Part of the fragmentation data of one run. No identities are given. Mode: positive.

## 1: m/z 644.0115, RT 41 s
[226.137,0.14]
[227.085,0.23]
[234.090,0.14]
[244.150,1.00]
[315.194,0.16]
[330.101,0.60]
[460.199,0.56]
[580.307,0.84]
[581.310,0.29]
[644.011,0.53]

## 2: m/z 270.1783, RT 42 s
[98.029,0.22]
[105.040,0.10]
[138.102,0.11]
[141.076,0.13]
[166.100,0.14]
[183.128,0.71]
[184.131,0.09]
[211.125,1.00]
[212.129,0.09]
[270.178,0.16]

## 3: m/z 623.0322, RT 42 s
[331.944,0.10]
[393.963,0.21]
[413.970,0.15]
[415.966,0.14]
[455.982,0.21]
[475.989,0.22]
[477.985,0.37]
[540.003,1.00]
[558.015,0.33]
[623.031,0.99]

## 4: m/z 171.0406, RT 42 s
[70.030,0.23]
[98.031,0.14]
[109.048,0.15]
[128.023,0.18]
[130.039,1.00]
[134.034,0.15]
[145.051,0.48]
[146.036,0.21]
[169.076,0.12]
[171.041,0.26]

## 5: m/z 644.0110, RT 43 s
[147.088,0.16]
[226.138,0.27]
[227.085,0.20]
[244.149,0.87]
[245.154,0.17]
[330.101,0.78]
[460.199,0.48]
[580.307,1.00]
[581.311,0.32]
[644.012,0.46]

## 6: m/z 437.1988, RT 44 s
[70.030,0.21]
[110.043,0.10]
[127.059,0.06]
[136.050,0.73]
[137.053,0.08]
[156.053,0.19]
[203.083,1.00]
[204.087,0.11]
[207.094,0.26]
[212.120,0.07]

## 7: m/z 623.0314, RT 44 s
[331.943,0.11]
[393.963,0.21]
[413.970,0.13]
[415.966,0.13]
[455.982,0.18]
[475.989,0.19]
[477.985,0.39]
[540.003,1.00]
[558.014,0.33]
[623.031,0.90]

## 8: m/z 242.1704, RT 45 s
[84.048,0.35]
[85.007,0.17]
[86.064,0.23]
[112.047,0.25]
[113.006,0.19]
[113.079,0.66]
[141.077,1.00]
[152.120,0.43]
[197.145,0.48]
[225.142,0.83]

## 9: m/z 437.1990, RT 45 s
[70.030,0.18]
[110.042,0.15]
[136.050,0.66]
[137.053,0.08]
[156.054,0.20]
[203.083,1.00]
[204.086,0.12]
[207.094,0.21]
[212.120,0.08]
[269.147,0.07]

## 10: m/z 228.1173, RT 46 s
[70.030,0.10]
[85.007,0.23]
[86.064,0.12]
[96.050,0.14]
[113.006,0.12]
[113.079,0.61]
[124.049,0.05]
[141.077,1.00]
[169.074,0.17]
[211.088,0.18]

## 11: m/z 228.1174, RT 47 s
[84.048,0.06]
[85.007,0.27]
[86.064,0.11]
[96.050,0.11]
[113.006,0.09]
[113.079,0.60]
[141.077,1.00]
[142.080,0.05]
[169.074,0.17]
[211.089,0.16]

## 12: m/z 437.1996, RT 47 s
[70.030,0.21]
[110.042,0.30]
[127.059,0.08]
[136.050,0.76]
[155.058,0.10]
[156.053,0.50]
[203.083,1.00]
[204.087,0.10]
[207.093,0.16]
[212.120,0.07]

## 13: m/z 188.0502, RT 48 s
[91.023,0.20]
[115.026,0.37]
[116.031,0.06]
[117.030,0.19]
[118.037,1.00]
[142.040,0.29]
[143.048,0.75]
[144.055,0.22]
[146.035,0.35]
[170.038,0.12]

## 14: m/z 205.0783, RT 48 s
[115.026,0.20]
[118.037,1.00]
[130.039,0.17]
[132.055,0.29]
[142.040,0.24]
[143.048,0.43]
[144.056,0.45]
[146.035,0.93]
[159.068,0.16]
[170.038,0.17]

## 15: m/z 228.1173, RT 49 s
[84.048,0.06]
[85.007,0.28]
[86.064,0.13]
[96.050,0.13]
[113.006,0.14]
[113.079,0.63]
[141.077,1.00]
[142.081,0.05]
[169.074,0.17]
[211.089,0.19]

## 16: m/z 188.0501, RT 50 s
[91.023,0.24]
[115.026,0.44]
[116.032,0.08]
[117.030,0.21]
[118.037,1.00]
[142.040,0.24]
[143.048,0.75]
[144.055,0.26]
[146.035,0.31]
[170.038,0.10]

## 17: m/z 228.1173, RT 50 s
[70.030,0.12]
[85.007,0.25]
[86.064,0.20]
[96.049,0.11]
[113.006,0.12]
[113.079,0.54]
[116.042,0.07]
[141.077,1.00]
[169.075,0.14]
[211.088,0.14]

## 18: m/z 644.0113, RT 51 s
[129.075,0.19]
[188.054,0.21]
[205.078,0.13]
[230.099,0.14]
[234.095,0.12]
[244.115,0.49]
[330.101,0.12]
[460.204,0.19]
[583.318,0.21]
[644.012,1.00]

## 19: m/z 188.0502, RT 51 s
[91.023,0.24]
[115.026,0.41]
[116.032,0.07]
[117.030,0.21]
[118.037,1.00]
[142.040,0.27]
[143.048,0.72]
[144.055,0.24]
[146.035,0.27]
[170.038,0.10]

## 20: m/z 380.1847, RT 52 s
[86.064,0.13]
[110.042,0.85]
[111.045,0.06]
[129.040,0.05]
[129.075,0.11]
[136.050,0.25]
[156.053,1.00]
[157.056,0.09]
[197.109,0.17]
[380.184,0.15]

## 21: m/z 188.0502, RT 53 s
[91.023,0.22]
[115.026,0.41]
[116.032,0.07]
[117.030,0.19]
[118.037,1.00]
[142.040,0.24]
[143.048,0.68]
[144.055,0.25]
[146.035,0.27]
[170.038,0.10]

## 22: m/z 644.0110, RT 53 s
[188.049,0.21]
[189.063,0.11]
[227.085,0.12]
[230.098,0.27]
[244.115,0.49]
[460.199,0.25]
[583.320,0.34]
[641.288,0.15]
[642.314,0.19]
[644.013,1.00]

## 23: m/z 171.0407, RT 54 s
[72.047,0.19]
[86.065,0.16]
[98.066,0.20]
[115.026,1.00]
[116.030,0.13]
[123.028,0.13]
[130.038,0.15]
[142.040,0.14]
[169.075,0.12]
[171.041,0.19]

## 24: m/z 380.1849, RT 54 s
[84.012,0.06]
[86.064,0.11]
[110.042,0.93]
[111.045,0.05]
[129.076,0.08]
[136.050,0.21]
[156.053,1.00]
[157.056,0.09]
[197.109,0.19]
[380.184,0.16]

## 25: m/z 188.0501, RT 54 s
[91.023,0.21]
[115.026,0.39]
[116.032,0.08]
[117.030,0.20]
[118.037,1.00]
[142.040,0.26]
[143.048,0.71]
[144.055,0.23]
[146.035,0.28]
[170.038,0.09]

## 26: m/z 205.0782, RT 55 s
[115.026,0.20]
[118.037,1.00]
[130.038,0.17]
[132.054,0.27]
[142.040,0.23]
[143.048,0.43]
[144.056,0.39]
[146.035,0.89]
[159.068,0.15]
[170.038,0.19]

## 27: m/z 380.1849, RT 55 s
[84.011,0.05]
[86.064,0.13]
[110.042,0.84]
[111.046,0.05]
[129.075,0.08]
[136.050,0.16]
[156.053,1.00]
[157.056,0.13]
[197.109,0.19]
[380.185,0.16]

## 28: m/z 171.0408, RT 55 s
[72.045,0.14]
[98.065,0.20]
[113.006,0.12]
[115.026,1.00]
[116.028,0.11]
[130.039,0.13]
[134.034,0.10]
[141.031,0.14]
[142.039,0.30]
[171.040,0.24]

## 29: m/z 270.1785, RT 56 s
[98.029,0.26]
[113.079,0.08]
[138.102,0.12]
[141.077,0.12]
[166.100,0.15]
[183.128,0.76]
[184.132,0.07]
[211.126,1.00]
[212.129,0.11]
[270.178,0.15]

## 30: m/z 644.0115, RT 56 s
[188.049,0.26]
[203.085,0.16]
[226.099,0.12]
[230.097,0.21]
[244.113,0.83]
[328.140,0.11]
[460.197,0.29]
[583.320,0.21]
[642.313,0.16]
[644.013,1.00]

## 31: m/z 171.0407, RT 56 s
[72.045,0.11]
[98.065,0.11]
[113.004,0.07]
[114.013,0.09]
[115.026,1.00]
[116.029,0.09]
[134.034,0.09]
[141.031,0.10]
[142.038,0.12]
[171.039,0.07]

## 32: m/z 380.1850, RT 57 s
[84.012,0.05]
[86.064,0.08]
[110.042,0.85]
[111.045,0.05]
[129.076,0.11]
[136.050,0.18]
[156.053,1.00]
[157.056,0.08]
[197.109,0.19]
[380.184,0.15]

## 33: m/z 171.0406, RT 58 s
[72.046,0.10]
[91.023,0.05]
[98.066,0.11]
[113.006,0.09]
[115.026,1.00]
[116.027,0.20]
[128.028,0.10]
[141.030,0.08]
[142.039,0.29]
[171.040,0.14]

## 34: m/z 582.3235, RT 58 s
[84.048,0.11]
[129.076,1.00]
[130.079,0.06]
[215.121,0.45]
[240.118,0.17]
[343.225,0.08]
[351.158,0.09]
[368.185,0.07]
[465.241,0.08]
[582.324,0.47]

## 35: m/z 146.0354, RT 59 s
[90.014,0.05]
[91.023,1.00]
[115.027,0.23]
[116.029,0.05]
[117.029,0.75]
[118.037,0.64]
[127.028,0.06]
[142.039,0.06]
[143.048,0.35]
[144.055,0.34]

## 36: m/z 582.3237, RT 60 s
[84.048,0.08]
[129.076,1.00]
[130.079,0.07]
[215.121,0.44]
[240.119,0.18]
[343.225,0.07]
[351.156,0.07]
[368.183,0.07]
[465.240,0.08]
[582.322,0.47]

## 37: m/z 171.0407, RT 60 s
[72.046,0.08]
[86.063,0.06]
[98.066,0.11]
[115.026,1.00]
[116.028,0.10]
[134.034,0.08]
[138.052,0.05]
[141.031,0.06]
[142.039,0.27]
[171.041,0.12]

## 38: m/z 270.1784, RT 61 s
[98.029,0.29]
[113.078,0.08]
[138.102,0.11]
[141.077,0.13]
[166.100,0.12]
[183.128,0.82]
[184.131,0.08]
[211.126,1.00]
[212.129,0.10]
[270.178,0.16]

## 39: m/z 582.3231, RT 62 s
[84.048,0.07]
[129.076,1.00]
[130.079,0.08]
[215.121,0.48]
[216.124,0.08]
[240.119,0.20]
[343.224,0.08]
[351.155,0.08]
[465.243,0.08]
[582.323,0.51]

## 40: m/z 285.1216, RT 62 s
[70.029,0.06]
[82.019,0.07]
[83.027,0.07]
[110.042,1.00]
[111.046,0.06]
[120.053,0.43]
[166.039,0.10]
[212.099,0.40]
[257.125,0.10]
[285.121,0.24]

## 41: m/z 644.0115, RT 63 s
[129.073,0.13]
[188.051,0.30]
[199.087,0.11]
[230.096,0.25]
[244.113,0.64]
[286.126,0.11]
[577.260,0.17]
[583.317,0.15]
[642.317,0.21]
[644.011,1.00]

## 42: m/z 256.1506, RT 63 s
[70.030,0.64]
[84.048,0.32]
[127.059,0.69]
[129.075,0.35]
[130.060,0.46]
[147.088,0.63]
[155.058,0.27]
[183.129,0.44]
[195.093,0.18]
[244.149,1.00]

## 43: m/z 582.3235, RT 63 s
[84.048,0.09]
[129.076,1.00]
[130.079,0.06]
[215.120,0.42]
[216.124,0.05]
[240.118,0.19]
[343.225,0.07]
[351.156,0.06]
[465.239,0.07]
[582.323,0.41]

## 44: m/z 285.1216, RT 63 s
[70.030,0.10]
[82.019,0.08]
[95.030,0.06]
[110.042,1.00]
[120.053,0.43]
[166.038,0.09]
[188.050,0.06]
[212.100,0.34]
[257.124,0.12]
[285.122,0.30]

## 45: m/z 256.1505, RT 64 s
[70.030,0.92]
[84.048,0.33]
[127.060,0.75]
[129.076,0.41]
[130.060,0.50]
[147.088,0.62]
[155.057,0.29]
[183.128,0.43]
[226.138,0.20]
[244.150,1.00]

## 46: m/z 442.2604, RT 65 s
[70.030,0.19]
[86.064,0.15]
[146.035,0.14]
[147.052,0.34]
[173.107,0.23]
[188.050,0.54]
[197.108,0.12]
[213.068,0.21]
[230.097,1.00]
[244.113,0.77]

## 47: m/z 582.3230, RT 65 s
[84.048,0.09]
[129.075,1.00]
[130.079,0.08]
[215.121,0.50]
[240.118,0.21]
[343.221,0.11]
[351.156,0.07]
[368.185,0.08]
[465.240,0.08]
[582.322,0.54]

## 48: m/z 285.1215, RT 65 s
[70.030,0.11]
[83.027,0.08]
[84.048,0.07]
[110.042,1.00]
[120.053,0.52]
[141.078,0.07]
[166.038,0.10]
[212.100,0.35]
[257.124,0.13]
[285.122,0.25]

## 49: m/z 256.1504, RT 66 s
[70.030,0.80]
[84.048,0.38]
[127.060,0.74]
[129.076,0.45]
[130.060,0.50]
[147.088,0.73]
[155.058,0.33]
[183.128,0.41]
[226.138,0.17]
[244.149,1.00]

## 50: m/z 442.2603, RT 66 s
[70.030,0.21]
[86.064,0.15]
[130.023,0.13]
[147.052,0.47]
[173.106,0.24]
[188.050,0.26]
[213.068,0.22]
[230.096,0.97]
[231.100,0.14]
[244.113,1.00]

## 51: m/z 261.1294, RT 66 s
[84.012,0.85]
[86.064,1.00]
[91.023,0.77]
[110.043,0.42]
[120.053,0.63]
[130.038,0.43]
[171.091,0.46]
[175.064,0.72]
[198.092,0.31]
[203.062,0.35]

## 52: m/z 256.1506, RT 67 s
[70.030,0.74]
[84.048,0.31]
[127.060,0.66]
[129.076,0.36]
[130.060,0.43]
[147.089,0.57]
[155.058,0.31]
[183.128,0.37]
[226.137,0.19]
[244.149,1.00]

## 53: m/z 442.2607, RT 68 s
[70.030,0.19]
[86.065,0.14]
[130.023,0.15]
[133.034,0.13]
[147.051,0.48]
[173.107,0.24]
[213.068,0.22]
[227.085,0.15]
[230.096,1.00]
[244.113,0.99]

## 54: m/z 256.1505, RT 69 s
[70.030,0.83]
[84.048,0.33]
[127.060,0.69]
[129.075,0.38]
[130.060,0.46]
[147.088,0.69]
[155.058,0.34]
[183.128,0.48]
[226.137,0.17]
[244.149,1.00]

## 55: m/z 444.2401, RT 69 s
[70.030,0.20]
[86.064,0.15]
[130.023,0.16]
[147.052,0.51]
[173.106,0.30]
[213.069,0.20]
[227.086,0.13]
[230.096,0.70]
[244.113,1.00]
[245.116,0.14]

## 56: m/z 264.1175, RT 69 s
[86.064,0.41]
[91.023,0.98]
[120.053,0.45]
[130.038,0.60]
[147.067,0.33]
[157.053,0.48]
[158.036,0.43]
[171.090,0.33]
[175.065,1.00]
[203.062,0.49]

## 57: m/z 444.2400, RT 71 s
[70.030,0.20]
[86.064,0.15]
[130.023,0.15]
[147.052,0.55]
[173.107,0.30]
[213.069,0.13]
[227.086,0.15]
[230.096,0.58]
[244.113,1.00]
[245.116,0.12]

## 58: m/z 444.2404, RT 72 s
[70.030,0.21]
[86.064,0.11]
[130.024,0.13]
[147.052,0.52]
[173.106,0.24]
[213.070,0.08]
[227.085,0.12]
[230.096,0.34]
[244.113,1.00]
[245.117,0.14]

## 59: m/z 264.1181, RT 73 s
[70.030,0.38]
[86.064,0.26]
[91.023,1.00]
[120.052,0.32]
[130.039,0.60]
[157.054,0.29]
[158.038,0.22]
[171.091,0.20]
[175.065,0.75]
[203.063,0.43]

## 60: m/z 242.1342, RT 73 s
[70.030,0.08]
[84.012,1.00]
[86.064,0.94]
[129.039,0.29]
[141.078,0.11]
[152.085,0.14]
[169.112,0.19]
[197.053,0.11]
[197.108,0.91]
[225.104,0.10]

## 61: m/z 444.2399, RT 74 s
[70.030,0.17]
[86.064,0.10]
[130.023,0.16]
[147.052,0.55]
[169.111,0.06]
[173.107,0.27]
[227.086,0.15]
[230.096,0.22]
[244.113,1.00]
[245.116,0.14]

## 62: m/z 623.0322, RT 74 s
[331.943,0.12]
[393.963,0.20]
[413.970,0.11]
[415.966,0.12]
[455.983,0.20]
[475.990,0.21]
[477.985,0.39]
[540.003,1.00]
[558.016,0.29]
[623.031,0.94]

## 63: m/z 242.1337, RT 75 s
[70.029,0.12]
[84.012,1.00]
[86.064,0.88]
[91.023,0.09]
[120.053,0.10]
[129.040,0.29]
[152.082,0.11]
[169.112,0.14]
[197.051,0.10]
[197.109,0.85]

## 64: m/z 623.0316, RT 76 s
[331.944,0.13]
[393.963,0.24]
[413.971,0.15]
[415.966,0.16]
[455.982,0.21]
[475.989,0.24]
[477.985,0.40]
[540.003,0.99]
[558.015,0.35]
[623.032,1.00]

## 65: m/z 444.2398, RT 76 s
[70.030,0.11]
[130.023,0.12]
[147.052,0.48]
[148.055,0.05]
[169.110,0.07]
[173.107,0.24]
[227.085,0.13]
[230.096,0.11]
[244.113,1.00]
[245.116,0.12]

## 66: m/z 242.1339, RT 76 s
[70.031,0.08]
[84.012,1.00]
[86.064,0.91]
[120.052,0.13]
[129.039,0.34]
[141.078,0.12]
[152.082,0.12]
[169.112,0.18]
[197.051,0.09]
[197.109,0.80]

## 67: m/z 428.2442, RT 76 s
[70.030,0.13]
[86.064,0.08]
[129.076,0.05]
[130.023,0.16]
[147.052,0.52]
[155.057,0.03]
[157.110,0.14]
[227.085,0.11]
[244.113,1.00]
[245.116,0.12]

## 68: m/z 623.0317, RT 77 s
[331.943,0.13]
[393.964,0.20]
[413.970,0.15]
[415.967,0.14]
[455.982,0.18]
[475.988,0.20]
[477.984,0.39]
[540.004,1.00]
[558.015,0.32]
[623.031,0.92]

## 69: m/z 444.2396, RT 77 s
[70.030,0.13]
[130.023,0.18]
[147.051,0.56]
[169.111,0.11]
[173.107,0.25]
[197.108,0.07]
[227.084,0.18]
[230.096,0.09]
[244.113,1.00]
[245.115,0.11]

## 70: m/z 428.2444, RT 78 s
[70.029,0.12]
[86.064,0.08]
[129.074,0.04]
[130.023,0.14]
[147.052,0.54]
[148.053,0.04]
[157.110,0.12]
[227.085,0.13]
[244.113,1.00]
[245.115,0.11]

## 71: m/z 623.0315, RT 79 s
[331.944,0.12]
[393.962,0.24]
[413.970,0.15]
[415.966,0.14]
[455.983,0.20]
[475.989,0.22]
[477.985,0.40]
[540.004,0.99]
[558.015,0.32]
[623.032,1.00]

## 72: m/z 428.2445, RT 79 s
[70.030,0.10]
[84.048,0.04]
[86.064,0.08]
[129.076,0.06]
[130.023,0.17]
[147.052,0.56]
[157.110,0.13]
[227.086,0.10]
[244.113,1.00]
[245.118,0.10]

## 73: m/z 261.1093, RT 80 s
[70.030,0.28]
[91.022,0.19]
[107.020,1.00]
[113.042,0.14]
[120.053,0.21]
[136.050,0.60]
[154.049,0.34]
[155.057,0.30]
[175.064,0.16]
[197.109,0.13]

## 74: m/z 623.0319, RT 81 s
[331.943,0.11]
[393.963,0.20]
[413.970,0.13]
[415.966,0.11]
[455.982,0.19]
[475.989,0.19]
[477.985,0.39]
[540.003,1.00]
[558.015,0.31]
[623.031,0.99]

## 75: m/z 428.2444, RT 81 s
[70.030,0.13]
[86.064,0.08]
[129.075,0.04]
[130.024,0.17]
[147.052,0.57]
[155.058,0.04]
[157.110,0.20]
[227.086,0.14]
[244.113,1.00]
[245.116,0.16]

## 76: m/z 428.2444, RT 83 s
[70.030,0.09]
[84.048,0.06]
[86.064,0.09]
[129.075,0.07]
[130.023,0.15]
[147.052,0.57]
[157.109,0.14]
[227.085,0.11]
[244.113,1.00]
[245.117,0.12]

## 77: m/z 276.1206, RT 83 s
[84.011,0.13]
[103.024,0.06]
[110.042,0.03]
[115.021,0.04]
[120.053,1.00]
[121.057,0.08]
[130.037,0.03]
[186.070,0.11]
[231.096,0.17]
[259.091,0.03]

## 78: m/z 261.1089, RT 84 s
[70.030,0.19]
[91.022,0.17]
[107.020,1.00]
[113.042,0.16]
[119.021,0.12]
[120.053,0.15]
[136.050,0.62]
[154.050,0.31]
[155.057,0.26]
[261.109,0.11]

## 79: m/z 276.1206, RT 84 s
[84.011,0.12]
[91.023,0.03]
[103.023,0.06]
[110.042,0.03]
[120.053,1.00]
[121.056,0.07]
[146.036,0.04]
[186.071,0.13]
[231.096,0.17]
[259.094,0.03]

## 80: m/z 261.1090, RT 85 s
[70.030,0.19]
[91.022,0.14]
[107.020,1.00]
[113.042,0.17]
[119.021,0.11]
[120.053,0.16]
[136.050,0.67]
[154.050,0.38]
[155.057,0.29]
[197.109,0.13]

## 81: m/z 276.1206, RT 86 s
[84.011,0.12]
[91.024,0.03]
[103.024,0.04]
[120.053,1.00]
[121.056,0.08]
[146.035,0.03]
[186.071,0.12]
[203.099,0.02]
[231.096,0.14]
[259.092,0.03]

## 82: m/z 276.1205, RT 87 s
[84.011,0.13]
[84.048,0.02]
[91.023,0.03]
[103.024,0.04]
[110.042,0.02]
[120.053,1.00]
[121.056,0.06]
[186.070,0.11]
[231.095,0.17]
[259.092,0.02]

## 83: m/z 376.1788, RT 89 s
[70.030,0.16]
[86.064,0.09]
[116.042,0.33]
[129.076,0.09]
[136.050,0.53]
[233.112,1.00]
[234.114,0.13]
[261.109,0.21]
[279.121,0.20]
[283.091,0.18]

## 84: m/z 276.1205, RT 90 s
[84.011,0.15]
[91.023,0.03]
[103.024,0.03]
[115.024,0.03]
[120.053,1.00]
[121.056,0.08]
[130.041,0.03]
[186.071,0.13]
[231.095,0.15]
[232.099,0.03]

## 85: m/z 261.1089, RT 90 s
[70.030,0.14]
[98.029,0.16]
[107.020,1.00]
[113.042,0.18]
[119.021,0.14]
[120.053,0.15]
[136.050,0.95]
[154.050,0.46]
[155.057,0.28]
[261.108,0.14]

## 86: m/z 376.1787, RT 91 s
[70.030,0.25]
[116.043,0.31]
[129.076,0.08]
[136.050,0.61]
[233.112,1.00]
[234.116,0.15]
[235.127,0.08]
[261.109,0.23]
[279.122,0.15]
[283.092,0.26]

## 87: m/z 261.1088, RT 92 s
[70.030,0.13]
[91.022,0.12]
[98.029,0.18]
[107.020,1.00]
[113.042,0.16]
[119.021,0.16]
[136.050,0.90]
[154.050,0.43]
[155.057,0.30]
[261.109,0.12]

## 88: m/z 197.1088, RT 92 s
[70.030,0.39]
[98.028,0.17]
[100.044,0.09]
[107.020,0.25]
[124.085,0.40]
[141.114,0.11]
[153.043,0.08]
[154.050,1.00]
[169.112,0.23]
[197.109,0.39]

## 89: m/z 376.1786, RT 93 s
[70.030,0.14]
[116.042,0.26]
[129.076,0.15]
[136.049,0.59]
[233.112,1.00]
[234.117,0.10]
[235.126,0.14]
[261.109,0.25]
[279.121,0.20]
[283.092,0.21]

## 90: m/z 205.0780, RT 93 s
[91.022,0.16]
[103.024,0.31]
[114.014,0.14]
[115.025,0.04]
[117.029,0.06]
[120.053,1.00]
[121.057,0.05]
[130.038,0.14]
[131.023,0.05]
[132.054,0.16]

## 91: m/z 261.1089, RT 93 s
[70.030,0.10]
[91.022,0.11]
[98.029,0.15]
[107.020,1.00]
[113.042,0.16]
[119.021,0.14]
[136.050,0.88]
[154.050,0.43]
[155.057,0.27]
[261.108,0.14]

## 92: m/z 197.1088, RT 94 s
[70.030,0.49]
[98.029,0.11]
[100.045,0.16]
[107.019,0.11]
[124.085,0.43]
[141.113,0.10]
[153.042,0.19]
[154.049,1.00]
[169.110,0.28]
[197.108,0.42]

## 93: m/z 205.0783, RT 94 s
[91.023,0.24]
[103.024,0.27]
[105.039,0.05]
[114.013,0.16]
[118.037,0.08]
[120.053,1.00]
[121.058,0.06]
[130.038,0.15]
[131.023,0.09]
[132.054,0.24]

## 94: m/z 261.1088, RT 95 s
[70.030,0.14]
[91.022,0.10]
[98.029,0.14]
[107.020,1.00]
[113.042,0.16]
[119.021,0.14]
[136.050,0.83]
[154.050,0.44]
[155.057,0.27]
[261.109,0.11]

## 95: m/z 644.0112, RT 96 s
[129.076,0.13]
[155.059,0.13]
[244.112,0.25]
[261.107,0.26]
[280.085,0.32]
[286.127,0.18]
[363.079,0.22]
[383.125,0.22]
[642.326,0.13]
[644.011,1.00]

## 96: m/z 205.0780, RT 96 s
[91.023,0.25]
[103.024,0.35]
[114.014,0.12]
[117.030,0.09]
[118.036,0.08]
[120.053,1.00]
[130.039,0.11]
[131.023,0.09]
[132.054,0.19]
[146.034,0.08]

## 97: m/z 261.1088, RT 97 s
[70.030,0.12]
[91.022,0.09]
[98.029,0.13]
[107.020,1.00]
[113.042,0.15]
[119.021,0.15]
[136.050,0.83]
[154.050,0.43]
[155.057,0.28]
[261.108,0.10]

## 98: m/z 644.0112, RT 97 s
[129.075,0.25]
[189.069,0.20]
[244.114,0.16]
[261.108,0.46]
[280.082,0.21]
[286.130,0.27]
[335.083,0.21]
[383.124,0.12]
[642.323,0.22]
[644.009,1.00]

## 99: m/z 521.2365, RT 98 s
[70.030,0.03]
[107.019,0.03]
[136.050,0.16]
[155.057,0.07]
[197.109,0.02]
[233.112,0.06]
[261.109,1.00]
[262.112,0.19]
[263.116,0.02]
[264.117,0.03]

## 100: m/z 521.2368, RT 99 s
[70.030,0.02]
[107.019,0.03]
[136.050,0.14]
[137.053,0.02]
[155.057,0.07]
[233.113,0.06]
[261.109,1.00]
[262.111,0.20]
[263.114,0.02]
[264.117,0.02]

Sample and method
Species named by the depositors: Skin microbe isolates
MS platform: impact HD
Study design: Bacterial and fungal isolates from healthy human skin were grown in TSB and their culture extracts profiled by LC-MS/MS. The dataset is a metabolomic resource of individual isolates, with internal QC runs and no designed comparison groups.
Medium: TSB
Material: culture extract of skin isolate
Setting: human skin isolate
Extract: SPE HLB, 100% MeOH elution
Data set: Human Skin Microbiome Isolates
Keywords: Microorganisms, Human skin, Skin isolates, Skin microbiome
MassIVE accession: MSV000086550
